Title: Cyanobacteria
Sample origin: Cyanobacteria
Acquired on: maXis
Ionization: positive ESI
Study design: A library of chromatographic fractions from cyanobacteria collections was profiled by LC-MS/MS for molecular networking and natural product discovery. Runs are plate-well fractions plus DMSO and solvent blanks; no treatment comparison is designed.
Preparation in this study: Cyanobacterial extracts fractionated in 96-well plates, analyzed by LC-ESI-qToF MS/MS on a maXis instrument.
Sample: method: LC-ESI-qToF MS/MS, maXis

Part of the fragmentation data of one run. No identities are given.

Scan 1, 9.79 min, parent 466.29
226.94|7; 297.90|6; 332.93|6; 422.35|8; 443.22|10; 446.23|7; 455.33|6; 456.82|7; 463.35|6; 466.32|100

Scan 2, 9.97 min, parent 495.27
108.89|5; 226.95|12; 288.92|5; 362.93|7; 414.27|8; 415.27|7; 478.54|5; 494.99|6; 495.30|100; 495.57|5

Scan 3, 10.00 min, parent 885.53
301.14|3; 362.93|2; 413.27|39; 414.27|10; 415.27|3; 494.56|3; 495.30|100; 496.30|34; 497.31|7; 885.58|5

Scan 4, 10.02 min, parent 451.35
102.66|5; 189.02|5; 301.14|5; 318.87|5; 366.43|6; 413.27|100; 414.27|18; 451.30|5; 451.38|90; 451.58|5

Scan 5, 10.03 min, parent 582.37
109.06|5; 207.10|5; 226.95|6; 252.89|5; 330.24|5; 413.26|8; 482.27|5; 526.98|6; 580.82|6; 582.40|100

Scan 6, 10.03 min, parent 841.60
158.96|21; 226.95|39; 238.95|11; 301.14|18; 413.27|100; 414.27|25; 451.38|53; 452.38|22; 455.31|13; 566.89|12

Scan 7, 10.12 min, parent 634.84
226.95|86; 362.93|100; 363.94|13; 430.91|48; 498.90|24; 499.91|12; 598.43|12; 632.17|27; 632.41|19; 634.88|26

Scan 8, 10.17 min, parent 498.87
158.96|31; 226.95|100; 252.88|11; 362.93|40; 388.86|10; 413.26|11; 430.92|11; 495.30|10; 496.30|28; 497.33|18

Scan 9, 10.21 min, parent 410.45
181.08|28; 189.01|30; 227.95|28; 245.21|28; 301.15|45; 341.21|26; 371.16|45; 395.30|29; 396.34|26; 410.47|100

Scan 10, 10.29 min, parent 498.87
77.82|5; 128.77|6; 158.97|13; 226.95|100; 294.94|13; 362.93|20; 388.85|6; 496.31|10; 496.79|5; 497.31|10

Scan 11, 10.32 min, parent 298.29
98.70|8; 156.93|7; 157.08|6; 184.89|11; 185.89|6; 226.95|10; 252.88|8; 254.59|8; 278.16|8; 298.31|100

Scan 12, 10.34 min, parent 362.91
158.97|68; 171.18|7; 226.95|100; 227.29|7; 227.53|7; 228.09|7; 360.23|22; 361.24|9; 362.69|18; 363.25|11

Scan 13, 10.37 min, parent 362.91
68.07|10; 126.06|9; 158.96|81; 226.95|100; 227.96|10; 229.07|8; 286.31|12; 360.24|16; 360.92|9; 362.79|8

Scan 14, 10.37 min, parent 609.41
200.96|85; 226.95|100; 272.69|63; 430.91|62; 600.45|79; 601.94|78; 606.15|73; 606.35|64; 607.19|59; 609.09|62

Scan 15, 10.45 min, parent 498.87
158.96|15; 184.89|24; 226.95|100; 292.90|10; 294.94|14; 306.93|10; 362.93|20; 482.42|9; 495.36|10; 496.82|13

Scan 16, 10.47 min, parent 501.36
158.97|15; 184.89|13; 198.97|10; 226.95|47; 320.86|15; 362.93|22; 375.26|11; 479.13|10; 499.34|15; 501.39|100

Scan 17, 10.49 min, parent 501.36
158.96|15; 226.95|74; 227.95|7; 294.94|5; 320.86|10; 362.93|12; 388.85|7; 434.89|4; 499.35|6; 501.39|100

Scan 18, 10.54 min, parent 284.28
65.66|5; 107.97|5; 137.08|5; 150.37|5; 156.01|4; 209.04|5; 226.95|10; 243.14|4; 265.24|5; 284.30|100

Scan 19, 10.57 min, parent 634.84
158.96|11; 226.95|62; 336.93|8; 362.93|100; 374.87|10; 430.92|79; 431.91|8; 498.90|34; 500.91|8; 598.40|13

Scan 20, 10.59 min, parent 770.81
132.07|12; 158.97|16; 226.68|10; 226.95|100; 362.92|45; 430.91|28; 431.91|14; 498.90|36; 566.89|44; 770.48|12

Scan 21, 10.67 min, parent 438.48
180.16|1; 242.29|1; 293.85|1; 303.07|1; 352.12|1; 357.12|1; 371.17|4; 406.10|1; 435.36|1; 438.50|100

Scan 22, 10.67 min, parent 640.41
106.95|4; 216.93|4; 226.95|8; 298.87|4; 371.17|4; 611.46|4; 637.90|4; 640.34|4; 640.44|100; 640.52|5

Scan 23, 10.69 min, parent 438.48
158.96|1; 194.29|1; 200.03|2; 218.30|1; 371.16|2; 372.16|2; 435.09|1; 436.45|1; 438.40|2; 438.50|100

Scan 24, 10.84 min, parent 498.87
158.96|12; 226.95|100; 227.96|9; 294.94|8; 320.87|5; 362.93|24; 430.91|9; 495.85|6; 496.34|10; 496.82|4

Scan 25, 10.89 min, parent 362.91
135.01|5; 140.05|5; 156.28|5; 158.97|100; 226.95|96; 227.96|6; 360.24|9; 361.23|14; 362.69|11; 363.25|7

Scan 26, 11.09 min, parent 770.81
158.97|33; 226.95|100; 226.99|11; 242.58|11; 362.93|45; 430.91|25; 498.90|42; 566.88|16; 567.88|10; 634.89|27

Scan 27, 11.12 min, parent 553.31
45.84|9; 320.00|9; 362.94|12; 441.21|12; 497.28|100; 498.28|37; 499.29|13; 532.90|10; 551.27|9; 553.37|12

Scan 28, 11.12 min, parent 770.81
158.97|22; 162.81|10; 226.95|100; 362.92|28; 430.92|25; 498.90|42; 499.90|12; 566.89|28; 634.88|22; 712.42|9

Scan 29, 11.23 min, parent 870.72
158.96|16; 226.95|100; 362.93|21; 425.03|11; 430.92|33; 498.91|15; 531.51|11; 566.89|21; 702.87|15; 867.56|14

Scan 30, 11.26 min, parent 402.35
108.42|4; 150.09|17; 174.18|4; 226.96|6; 232.13|5; 253.82|4; 355.30|4; 368.58|5; 400.21|7; 402.37|100

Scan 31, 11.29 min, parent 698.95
158.97|24; 226.95|100; 294.95|15; 362.92|32; 430.91|49; 438.50|16; 498.89|21; 566.89|33; 634.87|20; 698.99|46

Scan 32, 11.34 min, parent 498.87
156.06|8; 158.96|25; 226.89|9; 226.95|100; 227.96|13; 228.96|16; 292.97|7; 294.93|9; 362.93|36; 496.33|14

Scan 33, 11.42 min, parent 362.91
122.05|4; 158.97|87; 159.97|5; 226.90|4; 226.95|100; 227.95|5; 360.24|15; 361.24|16; 363.17|5; 363.25|9

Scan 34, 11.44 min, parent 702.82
158.97|52; 226.95|100; 362.92|47; 430.92|70; 431.91|11; 498.91|21; 558.84|10; 698.99|38; 699.49|33; 700.00|12

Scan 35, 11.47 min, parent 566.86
45.04|11; 158.97|46; 226.95|100; 282.32|15; 294.94|40; 362.93|76; 363.92|18; 430.91|34; 498.91|13; 566.61|20

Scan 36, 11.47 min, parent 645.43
154.06|9; 226.95|20; 333.21|8; 362.94|13; 476.46|8; 508.96|9; 532.45|8; 601.45|8; 643.40|11; 645.47|100

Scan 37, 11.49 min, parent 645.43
198.08|6; 223.16|5; 226.95|19; 337.93|6; 339.85|6; 415.21|6; 505.10|6; 507.14|8; 643.35|6; 645.47|100

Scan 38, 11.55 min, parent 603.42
158.96|12; 226.95|23; 362.93|15; 498.89|13; 566.88|11; 599.97|10; 600.37|12; 601.35|14; 601.44|100; 603.46|43

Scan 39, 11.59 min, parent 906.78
158.96|16; 226.95|100; 227.96|14; 362.93|36; 430.91|43; 498.90|39; 566.88|27; 634.87|69; 702.86|42; 770.86|49

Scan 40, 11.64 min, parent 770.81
158.96|30; 226.95|100; 294.94|17; 362.92|14; 430.91|33; 498.81|11; 498.90|33; 566.89|35; 702.86|19; 770.86|12

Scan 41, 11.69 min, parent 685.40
158.96|7; 185.14|3; 226.95|11; 227.95|4; 330.75|3; 362.93|4; 430.91|4; 498.91|3; 643.40|3; 685.43|100

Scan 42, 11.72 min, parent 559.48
216.93|13; 226.95|12; 296.33|9; 327.09|10; 358.14|9; 430.92|10; 524.35|9; 555.34|10; 559.35|11; 559.52|100

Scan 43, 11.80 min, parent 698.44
134.54|13; 158.96|29; 226.95|100; 294.94|11; 362.92|18; 420.89|10; 430.91|66; 498.90|25; 566.88|42; 698.48|46

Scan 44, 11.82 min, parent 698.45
158.96|20; 226.95|100; 294.94|13; 362.93|15; 430.92|62; 498.91|15; 566.89|62; 567.90|12; 634.88|15; 698.49|54

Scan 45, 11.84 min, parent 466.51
158.97|5; 226.95|9; 381.34|2; 435.21|2; 463.29|2; 464.52|5; 464.77|2; 466.32|5; 466.54|100; 466.81|3

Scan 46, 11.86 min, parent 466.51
129.99|2; 158.18|2; 158.96|2; 226.95|5; 242.29|2; 430.93|2; 464.52|3; 466.32|5; 466.54|100; 466.82|4

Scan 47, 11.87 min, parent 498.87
78.13|8; 158.96|14; 176.09|7; 225.95|7; 226.95|100; 294.94|11; 362.92|19; 430.92|10; 463.79|7; 496.53|6

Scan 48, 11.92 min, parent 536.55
253.28|7; 284.29|19; 285.29|11; 309.34|9; 320.87|9; 520.59|7; 533.39|7; 533.84|8; 534.56|8; 536.58|100

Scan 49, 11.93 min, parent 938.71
158.97|18; 226.95|100; 256.97|11; 362.93|18; 430.91|24; 498.90|14; 566.90|16; 634.87|31; 702.85|17; 770.85|29

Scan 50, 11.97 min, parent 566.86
158.97|50; 226.95|100; 227.95|14; 282.32|11; 294.94|20; 362.93|56; 430.91|60; 498.89|11; 520.55|11; 564.59|10

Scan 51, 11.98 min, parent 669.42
135.01|10; 158.97|22; 226.95|100; 362.94|20; 469.92|14; 534.36|10; 566.87|11; 612.96|10; 667.36|9; 669.47|30

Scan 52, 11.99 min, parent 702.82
158.96|46; 226.95|80; 294.94|13; 362.92|22; 430.91|100; 431.91|12; 498.90|14; 566.89|34; 698.98|11; 699.48|14

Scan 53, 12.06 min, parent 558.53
158.96|6; 216.92|5; 226.95|15; 352.90|11; 362.92|4; 378.14|4; 521.79|6; 556.55|5; 556.84|5; 558.56|100

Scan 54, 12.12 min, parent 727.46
158.97|15; 203.79|12; 430.93|14; 592.82|12; 685.44|100; 686.44|39; 686.66|10; 687.44|13; 727.43|14; 727.50|33

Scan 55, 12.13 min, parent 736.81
158.96|23; 226.95|100; 294.94|29; 362.93|35; 430.92|63; 432.92|12; 498.90|24; 566.88|17; 702.85|15; 736.50|13

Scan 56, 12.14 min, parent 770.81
158.96|24; 226.95|100; 362.93|83; 430.92|85; 498.90|97; 499.89|13; 566.89|66; 634.87|35; 702.87|46; 770.85|16

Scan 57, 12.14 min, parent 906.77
226.95|100; 294.94|11; 362.93|33; 430.91|17; 498.90|19; 634.87|14; 702.87|14; 703.89|12; 770.85|30; 838.84|10

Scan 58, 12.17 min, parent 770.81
158.97|43; 226.95|100; 362.93|34; 430.91|20; 498.90|42; 499.90|8; 566.89|21; 634.88|18; 635.86|10; 702.86|8

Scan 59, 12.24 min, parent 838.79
226.95|100; 362.93|34; 430.92|71; 498.90|20; 566.89|56; 567.91|19; 634.88|31; 702.86|62; 770.84|20; 838.57|15

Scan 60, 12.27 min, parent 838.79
158.96|15; 226.95|100; 294.94|18; 362.93|30; 430.91|31; 498.90|14; 566.89|34; 634.88|19; 702.87|29; 838.85|10

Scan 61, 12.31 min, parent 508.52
226.95|4; 256.27|4; 258.14|2; 284.30|2; 371.16|3; 439.15|3; 440.16|2; 504.49|2; 506.54|2; 508.55|100

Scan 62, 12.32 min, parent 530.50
158.96|9; 226.95|29; 227.96|11; 243.94|6; 362.93|8; 430.92|6; 527.84|8; 528.48|6; 530.37|6; 530.53|100

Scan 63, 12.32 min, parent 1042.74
226.96|100; 294.94|15; 362.93|66; 430.91|41; 498.88|15; 498.91|18; 770.86|18; 838.83|18; 906.83|20; 975.31|20

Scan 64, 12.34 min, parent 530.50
158.96|10; 226.95|22; 226.98|6; 227.96|8; 257.96|6; 362.92|8; 430.92|9; 451.80|6; 465.21|6; 530.53|100

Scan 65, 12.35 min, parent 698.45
158.97|13; 226.95|100; 294.94|15; 311.29|9; 362.92|37; 430.91|37; 498.91|15; 634.88|11; 640.04|8; 698.49|18

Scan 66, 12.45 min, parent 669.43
158.96|50; 226.95|100; 227.96|17; 294.95|16; 362.93|38; 364.98|13; 430.91|17; 498.90|18; 566.88|22; 669.46|38

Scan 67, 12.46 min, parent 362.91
90.97|7; 158.96|66; 159.97|4; 226.95|100; 227.95|7; 360.23|6; 362.68|6; 363.16|4; 363.19|6; 363.23|4

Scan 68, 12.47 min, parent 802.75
158.97|13; 226.95|100; 227.96|10; 228.95|17; 362.92|16; 430.91|22; 498.88|10; 498.91|14; 566.89|17; 634.89|9

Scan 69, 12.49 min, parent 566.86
158.96|57; 188.53|13; 226.95|79; 294.94|24; 362.93|100; 430.91|49; 431.92|12; 498.90|9; 530.53|11; 566.88|9

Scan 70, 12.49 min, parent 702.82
141.91|8; 158.96|35; 226.95|89; 294.94|27; 362.93|29; 430.91|100; 431.92|12; 498.90|22; 566.89|30; 702.87|13

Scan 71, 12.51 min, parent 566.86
90.97|14; 158.96|70; 226.95|100; 227.96|12; 230.93|11; 294.94|30; 295.94|15; 362.93|86; 430.92|64; 556.86|10

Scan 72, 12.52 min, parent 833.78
158.96|17; 218.93|10; 226.95|100; 362.93|24; 430.92|17; 498.90|10; 566.89|22; 634.88|16; 702.87|13; 770.87|9
